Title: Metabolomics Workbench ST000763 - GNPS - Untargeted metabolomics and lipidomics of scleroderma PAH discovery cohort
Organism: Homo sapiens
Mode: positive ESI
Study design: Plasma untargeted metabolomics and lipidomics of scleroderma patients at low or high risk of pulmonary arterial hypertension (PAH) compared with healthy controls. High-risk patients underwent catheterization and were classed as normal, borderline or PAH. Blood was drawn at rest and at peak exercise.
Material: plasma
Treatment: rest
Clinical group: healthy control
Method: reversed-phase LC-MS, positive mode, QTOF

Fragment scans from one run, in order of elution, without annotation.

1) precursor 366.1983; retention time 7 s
strong (>30%): 366.2018 279.0943 88.1130
medium (5-30%): 349.2988 331.2555 324.2059 282.1841 223.1088 201.0482 181.0604
weak (<5%): 349.2560 349.2225 348.2899 348.2563 283.2077 283.1732 283.1486 282.1100 281.1896 279.1291 265.1302 264.1706 257.2158 243.8757 237.1383 223.0768 217.9721 204.9406 195.0750 181.0519 180.0816 149.0209 139.0175 138.0313 127.0851 84.0816

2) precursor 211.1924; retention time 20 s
strong (>30%): 88.1089
medium (5-30%): 98.9805
weak (<5%): 193.0749 169.0936 155.0390 151.0683 127.0527 80.9713

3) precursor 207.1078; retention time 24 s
strong (>30%): 119.0814 105.0606 91.0533
medium (5-30%): 105.0262

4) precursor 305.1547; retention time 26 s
strong (>30%): 288.0689 269.1516 264.1396 245.1510 245.1157 238.1391 223.1287 223.0763 180.0972 59.0622
medium (5-30%): 288.1516 287.1581 286.9561 270.1789 223.1030 223.0904 223.0684 222.0818 169.0396 160.8988 121.0645 95.0863

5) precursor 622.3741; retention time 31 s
strong (>30%): 622.3691 219.1734
medium (5-30%): 404.2065 387.1771
weak (<5%): 208.1342 203.1434 105.0691

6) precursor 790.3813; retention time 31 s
strong (>30%): 404.2064 387.1797
medium (5-30%): 790.3788 267.1223 105.0702
weak (<5%): 369.1703 281.1040 121.0647

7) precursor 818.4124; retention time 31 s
strong (>30%): 432.2379 415.2110 387.1797
medium (5-30%): 818.4100 404.2065 281.1381 119.0854
weak (<5%): 267.1213 135.0800

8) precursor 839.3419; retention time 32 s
strong (>30%): 453.1663 425.1352
medium (5-30%): 839.3408

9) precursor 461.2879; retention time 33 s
strong (>30%): 416.2160 119.0855
medium (5-30%): 415.2110 282.1417 281.1382 136.0829 135.0799 120.0890
weak (<5%): 398.2059 295.1187 107.0862

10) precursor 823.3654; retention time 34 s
strong (>30%): 437.1944
medium (5-30%): 823.3671 409.1629

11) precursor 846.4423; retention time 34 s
strong (>30%): 432.2378 415.2109
medium (5-30%): 846.4418 281.1390 135.0805 119.0856
weak (<5%): 397.2016 295.1185

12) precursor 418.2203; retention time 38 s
strong (>30%): 418.2198 120.0884 119.0843
medium (5-30%): 121.0919
weak (<5%): 403.1935 401.1956 400.2070 383.2665 317.1868 298.1298 284.1429 283.1456 282.1459 137.0813 136.0813 135.0783 134.0673 129.0554 122.0952 119.0484 118.0793 117.0706 108.0903 105.0662 91.0559 88.1106

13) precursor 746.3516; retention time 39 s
strong (>30%): 432.2361 415.2113
medium (5-30%): 281.1374 119.0850
weak (<5%): 746.3538 135.0798

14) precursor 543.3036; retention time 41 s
strong (>30%): 129.1381 129.1020
medium (5-30%): 526.3942 508.3716 490.3537 437.1885 328.2101 327.1996 84.0835
weak (<5%): 526.2518 485.1731 453.1692 239.1477 128.1161 101.1055

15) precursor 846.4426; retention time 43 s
strong (>30%): 432.2374 415.2106
medium (5-30%): 846.4413 281.1387 135.0806 119.0856
weak (<5%): 397.2017 295.1181

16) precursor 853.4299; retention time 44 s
strong (>30%): 439.2008 438.1977 437.1935

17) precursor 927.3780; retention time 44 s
strong (>30%): 927.3830 867.3614 513.1799
medium (5-30%): 453.1575
weak (<5%): 379.1085

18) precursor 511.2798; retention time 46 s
strong (>30%): 511.2803 494.2184 452.1732 143.1536 97.0768
medium (5-30%): 494.3731 458.3718 453.1683 451.1786 451.1617 450.1536 434.1608 434.1493 433.1568 396.1017 395.1087 388.1938 387.1899 378.0921 377.0868 332.1386 331.1298
weak (<5%): 493.3865 453.1457 451.2233 439.3638 437.1935 395.0996 283.1141 176.0212 175.0150 143.1205 125.1061 125.0985

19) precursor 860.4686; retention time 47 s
strong (>30%): 446.2547 429.2268
medium (5-30%): 860.4584 432.2388 415.2127 119.0857
weak (<5%): 295.1519 281.1404 133.1015

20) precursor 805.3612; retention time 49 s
strong (>30%): 437.1936
medium (5-30%): 805.3714 391.1750

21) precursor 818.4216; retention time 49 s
strong (>30%): 818.4224 415.2127 404.2148 387.1917
medium (5-30%): 432.2392 417.2186 416.2108 386.2063 331.1303 252.1311 251.1287 119.0855
weak (<5%): 437.1938 434.2383 433.2411 403.2307 402.2304 385.2036 281.1385 267.1211 253.1377 133.0648

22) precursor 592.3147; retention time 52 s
strong (>30%): 592.3192
medium (5-30%): 512.4213 495.3896 88.1133
weak (<5%): 556.3703 536.2625 532.1326 451.1721 449.1662 437.1982 413.2000 365.1537 196.1415 184.0689 178.1216 177.1102 161.1124 133.0848 119.0922 89.0599

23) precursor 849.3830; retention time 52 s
strong (>30%): 849.3864 437.1953 435.1773
medium (5-30%): 433.2392 418.2257 417.2210 416.2147 415.2148 119.0858
weak (<5%): 451.2100 435.3038 435.2444 434.2413 432.2352 120.0882

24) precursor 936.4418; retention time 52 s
strong (>30%): 936.4434 522.2404 449.1493 415.2121
medium (5-30%): 522.1696 505.2176 459.1743 437.1964 432.2400 393.0871 281.1392 119.0867
weak (<5%): 919.4304 919.3885 874.3581 460.1826

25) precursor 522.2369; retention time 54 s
strong (>30%): 449.1497 393.0868
medium (5-30%): 522.2391 505.2148 337.0224 260.9919
weak (<5%): 437.1942

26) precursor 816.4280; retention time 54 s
strong (>30%): 816.4379 415.2126 385.2009 251.1278
medium (5-30%): 474.2880 457.2577 432.2386 402.2272 281.1403 133.0640 119.0846
weak (<5%): 439.2572 437.1971 397.1992 367.1927 135.0805

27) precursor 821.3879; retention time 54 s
strong (>30%): 821.3868 437.1942 407.1831

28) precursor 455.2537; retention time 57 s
strong (>30%): 455.2520
medium (5-30%): 59.0631
weak (<5%): 453.7394 438.2353 438.2123 437.3527 420.3180 419.3488 395.1331 337.2064 263.1356 143.1540 133.0656 120.0879 119.0844

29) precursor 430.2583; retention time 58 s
strong (>30%): 430.2587 251.1267 133.0648 88.1130
medium (5-30%): 413.1905 395.1904 385.2043 279.1199
weak (<5%): 413.3619 413.2799 413.2343 413.2073 357.1455 333.3061 263.1261 235.1332 233.1118 151.0770 133.1026 120.0934 119.0830 102.1293

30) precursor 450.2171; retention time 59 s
strong (>30%): 450.2144 433.1748 119.0857
medium (5-30%): 405.1551 394.0864 349.0965 135.0789
weak (<5%): 397.3124 393.1142 377.0851 338.0191 337.0188 260.9940 165.0314

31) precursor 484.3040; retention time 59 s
strong (>30%): 484.3063 467.3701 431.3521 88.1127
medium (5-30%): 449.3625 413.3407 403.3573 389.3403
weak (<5%): 467.2932 439.2363 421.3665 405.3674 395.3265 385.3461 371.3243 333.2748 327.1955 319.2617 317.2472 315.2646 315.2263 301.2707 301.2188 293.2413 291.2316 289.2189 281.2344 273.2539 263.1373 251.1251 163.1487 135.1111 133.0853 133.0632 119.0885 100.1139

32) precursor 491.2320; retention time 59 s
strong (>30%): 491.2277
medium (5-30%): 473.3635 455.3504 431.2229 431.0852 323.2700 59.0617
weak (<5%): 473.3226 437.3393 146.9839 119.0848 58.9288

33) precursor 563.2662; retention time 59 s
strong (>30%): 527.3099 503.2999 59.0640
medium (5-30%): 505.3249 503.2172 503.1602 483.3834 443.2180 415.2190 250.1855
weak (<5%): 503.2353 460.2047 459.1729

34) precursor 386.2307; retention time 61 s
strong (>30%): 369.1833 313.1197
medium (5-30%): 219.1378 215.1422 201.1284 183.1174 173.1309 173.0945 159.0804 145.1017 133.0639 88.1142 74.0989
weak (<5%): 351.2890 351.1890 341.0876 326.1628 319.2225 266.1520 257.0538 235.1267 219.1022 187.1116 171.1140 159.1175 157.1013 134.0695 131.0842 119.0840 57.0732

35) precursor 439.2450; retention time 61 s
strong (>30%): 439.2418 119.0850
medium (5-30%): 403.3136 337.2445 337.1966 305.1830 261.1144 256.9255 240.1496 239.1475 214.9540 211.1049 167.0873 133.0632 84.0857
weak (<5%): 261.1079 203.1044 173.0990 117.0711 111.0441 59.0655

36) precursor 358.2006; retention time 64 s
strong (>30%): 358.2019
medium (5-30%): 341.0948 313.1447 205.0871 149.0226 91.0543
weak (<5%): 341.2367 341.1878 309.2140 285.1106 281.2118 256.9639 247.0462 239.0730 229.0532 229.0375 228.0944 173.1379 173.1289 167.0842 166.0747 165.0649 153.0702 119.0847 88.1145 59.0619

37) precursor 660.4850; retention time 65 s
strong (>30%): 660.4848
medium (5-30%): 643.4608 556.2893 503.3091 274.2669
weak (<5%): 643.4877 600.3638 475.2645 437.1969 347.2570 335.1213 322.2462 279.1623 274.2789 246.1227 177.1125 133.0871 89.0567

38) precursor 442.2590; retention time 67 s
strong (>30%): 442.2582 397.1986 263.1273
medium (5-30%): 207.0965 135.0789 119.0848
weak (<5%): 395.9539 217.1151 199.1130 157.1000 133.0657 129.0528

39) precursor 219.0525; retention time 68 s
strong (>30%): 98.9747
medium (5-30%): 159.0334 158.9954
weak (<5%): 204.1446 203.1405 189.1333 174.1013 149.0965 71.9547 54.9910 54.9868

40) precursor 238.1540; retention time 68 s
strong (>30%): 238.1524 196.1411 196.1087
medium (5-30%): 221.1507 154.1045 154.0589 137.0839 137.0351 126.0651 112.0521 101.0589 84.0838
weak (<5%): 137.0723 110.0754 98.9720 95.0292 84.0777
